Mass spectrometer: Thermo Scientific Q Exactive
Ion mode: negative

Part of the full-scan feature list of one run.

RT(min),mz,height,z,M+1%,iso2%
17.08,400.867,1.2e5,-,-,-
17.08,238.917,1.2e5,-,-,-
17.08,362.912,1.1e5,-,-,-
17.08,288.896,1.0e5,-,-,-
17.08,206.911,8.9e4,-,-,-
17.08,254.961,7.3e4,-,-,-
17.08,424.829,5.3e4,-,-,-
17.08,239.040,4.1e4,-,-,-
17.09,326.851,2.1e5,-,-,-
17.09,274.961,1.3e5,-,-,-
17.09,408.854,1.1e5,-,-,-
17.09,296.943,1.0e5,-,-,-
17.09,366.844,9.5e4,-,-,-
17.09,386.873,8.6e4,-,-,-
17.09,336.888,6.1e4,-,-,-
17.09,256.995,6.0e4,-,-,-
17.09,388.852,5.9e4,-,-,-
17.09,432.816,5.5e4,-,-,-
17.09,180.041,4.3e4,-,-,-
17.09,266.914,4.2e4,-,-,-
17.09,159.102,4.1e4,-,-,-
17.10,294.960,4.6e5,1,8,17
17.10,384.893,3.4e5,-,-,-
17.10,310.878,3.4e5,-,-,-
17.10,144.975,2.6e5,-,-,-
17.10,130.060,2.4e5,-,-,-
17.10,134.973,2.1e5,-,-,-
17.10,342.883,2.1e5,-,-,-
17.10,240.973,2.0e5,-,-,-
17.10,334.896,1.7e5,-,-,-
17.10,280.927,1.7e5,-,-,-
17.10,320.914,1.6e5,-,-,-
17.10,350.870,1.5e5,-,-,-
17.10,396.909,1.3e5,-,-,-
17.10,256.921,1.2e5,-,-,-
17.10,322.893,7.8e4,-,-,-
17.10,254.932,6.9e4,-,-,-
17.10,454.881,6.6e4,-,-,-
17.10,82.003,5.2e4,-,-,-
17.11,400.925,3.3e5,-,-,-
17.11,358.953,1.1e5,-,-,-
17.11,320.919,9.2e4,-,-,-
17.11,444.933,7.5e4,-,-,-
17.11,416.841,7.3e4,-,-,-
17.11,348.917,5.5e4,-,-,-
17.11,264.908,4.1e4,-,-,-
17.12,264.953,3.0e5,-,-,-
17.12,240.992,2.6e5,-,-,-
17.12,201.020,2.3e5,-,-,-
17.12,424.886,1.1e5,-,-,-
17.12,272.922,8.9e4,-,-,-
17.13,157.053,4.5e5,-,-,-
17.13,336.971,4.0e5,1,12,15
17.13,458.966,3.1e5,-,-,-
17.13,482.927,2.5e5,-,-,-
17.13,392.881,2.3e5,-,-,-
17.13,474.883,2.1e5,-,-,-
17.13,268.924,1.9e5,-,-,-
17.13,346.937,1.9e5,-,-,-
17.13,416.899,1.4e5,-,-,-
17.13,264.934,1.3e5,-,-,-
17.13,370.899,1.2e5,-,-,-
17.13,92.975,9.6e4,-,-,-
17.13,468.875,8.7e4,-,-,-
17.13,264.959,8.6e4,-,-,-
17.13,260.937,8.2e4,-,-,-
17.13,588.891,6.8e4,-,-,-
17.13,80.012,5.6e4,-,-,-
17.14,188.939,4.2e5,-,-,-
17.14,466.896,2.8e5,-,-,-
17.14,239.997,2.3e5,-,-,-
17.14,194.906,1.5e5,-,-,-
17.14,385.954,1.2e5,-,-,-
17.14,540.969,1.1e5,-,-,-
17.14,158.939,1.0e5,-,-,-
17.14,484.919,1.0e5,-,-,-
17.14,206.950,1.0e5,-,-,-
17.14,362.930,1.0e5,-,-,-
17.14,177.983,9.8e4,-,-,-
17.14,490.857,9.7e4,-,-,-
17.14,478.911,9.6e4,-,-,-
17.14,117.929,8.1e4,-,-,-
17.14,283.029,7.5e4,-,-,-
17.14,224.916,7.3e4,-,-,-
17.14,370.917,6.9e4,-,-,-
17.14,404.896,6.6e4,-,-,-
17.14,345.953,5.8e4,-,-,-
17.14,116.035,5.7e4,-,-,-
17.15,442.935,4.3e5,-,-,-
17.15,144.975,3.9e5,-,-,-
17.15,376.907,3.8e5,-,-,-
17.15,98.975,2.7e5,-,-,-
17.15,548.899,2.3e5,-,-,-
17.15,180.931,2.1e5,-,-,-
17.15,306.919,1.4e5,-,-,-
17.15,444.991,1.3e5,-,-,-
17.15,506.888,1.1e5,-,-,-
17.15,155.065,1.1e5,-,-,-
17.15,117.056,1.1e5,-,-,-
17.15,82.030,1.0e5,-,-,-
17.15,514.876,9.3e4,-,-,-
17.15,164.978,8.8e4,-,-,-
17.15,572.860,8.3e4,-,-,-
17.15,99.047,7.6e4,-,-,-
17.15,283.023,7.0e4,-,-,-
17.15,438.907,7.0e4,-,-,-
17.15,180.977,5.9e4,-,-,-
17.15,402.923,5.8e4,-,-,-
17.16,524.938,3.9e5,-,-,-
17.16,418.974,3.1e5,-,-,-
17.16,361.993,2.8e5,-,-,-
17.16,99.038,2.8e5,-,-,-
17.16,408.912,2.7e5,-,-,-
17.16,181.087,2.5e5,-,-,-
17.16,263.958,2.5e5,-,-,-
17.16,490.915,2.4e5,-,-,-
17.16,240.947,2.1e5,-,-,-
17.16,556.887,1.9e5,-,-,-
17.16,247.104,1.5e5,-,-,-
17.16,428.940,1.4e5,-,-,-
17.16,526.917,1.1e5,-,-,-
17.16,427.956,9.8e4,-,-,-
17.16,212.090,8.2e4,-,-,-
17.17,223.125,4.5e5,-,-,-
17.17,244.963,4.4e5,-,-,-
17.17,380.935,3.9e5,-,-,-
17.17,322.000,3.3e5,-,-,-
17.17,101.981,3.1e5,-,-,-
17.17,354.925,1.8e5,-,-,-
17.17,510.943,1.8e5,-,-,-
17.17,564.931,1.6e5,-,-,-
17.17,402.917,1.3e5,-,-,-
17.17,101.010,1.3e5,-,-,-
17.17,534.904,1.2e5,-,-,-
17.17,263.148,1.2e5,-,-,-
17.17,712.905,1.1e5,-,-,-
17.17,198.965,1.1e5,-,-,-
17.17,345.219,9.8e4,-,-,-
17.17,386.949,9.1e4,-,-,-
17.17,608.920,7.8e4,-,-,-
17.17,329.174,7.7e4,-,-,-
17.17,242.965,6.2e4,-,-,-
17.17,462.938,2.2e5,-,-,-
17.17,500.977,2.0e5,-,-,-
17.17,232.979,1.8e5,-,-,-
17.17,452.902,1.6e5,-,-,-
17.17,232.924,1.6e5,-,-,-
17.17,182.988,1.4e5,-,-,-
17.17,646.934,1.3e5,-,-,-
17.17,470.925,1.2e5,-,-,-
17.17,510.962,1.1e5,-,-,-
17.17,544.939,1.1e5,-,-,-
17.17,615.932,1.0e5,-,-,-
17.17,173.957,9.6e4,-,-,-
17.17,369.923,8.1e4,-,-,-
17.17,198.075,7.1e4,-,-,-
17.18,141.033,3.1e5,-,-,-
17.18,322.995,3.0e5,-,-,-
17.18,141.041,2.6e5,-,-,-
17.18,141.000,1.9e5,-,-,-
17.18,248.960,1.3e5,-,-,-
17.18,496.949,1.1e5,-,-,-
17.19,196.994,4.4e5,-,-,-
17.19,140.993,3.3e5,-,-,-
17.19,98.975,3.1e5,-,-,-
17.19,427.964,2.3e5,-,-,-
17.19,436.927,2.0e5,-,-,-
17.19,638.890,1.9e5,-,-,-
17.19,329.980,1.9e5,-,-,-
17.19,443.996,1.8e5,-,-,-
17.19,630.902,1.6e5,-,-,-
17.19,232.965,1.3e5,-,-,-
17.19,616.908,1.2e5,-,-,-
17.19,178.984,1.1e5,-,-,-
17.19,410.904,9.5e4,-,-,-
17.20,606.941,3.6e5,-,-,-
17.20,572.918,2.5e5,-,-,-
17.20,362.988,2.3e5,-,-,-
17.20,646.877,1.8e5,-,-,-
17.20,720.893,1.5e5,-,-,-
17.20,388.922,1.1e5,-,-,-
17.20,140.985,1.0e5,-,-,-
17.20,426.935,1.0e5,-,-,-
17.21,592.947,2.1e5,-,-,-
17.21,428.959,1.5e5,-,-,-
17.21,518.930,1.3e5,-,-,-
17.21,74.024,1.2e5,-,-,-
17.21,536.919,9.0e4,-,-,-
17.22,696.932,4.4e5,-,-,-
17.22,166.994,2.0e5,-,-,-
17.22,528.932,1.9e5,-,-,-
17.22,246.857,1.8e5,-,-,-
17.22,245.997,1.7e5,-,-,-
17.22,330.964,1.6e5,-,-,-
17.22,564.874,1.6e5,-,-,-
17.22,446.929,1.4e5,-,-,-
17.22,728.880,1.3e5,-,-,-
17.22,736.924,1.2e5,-,-,-
17.22,369.972,1.2e5,-,-,-
17.22,95.025,1.1e5,-,-,-
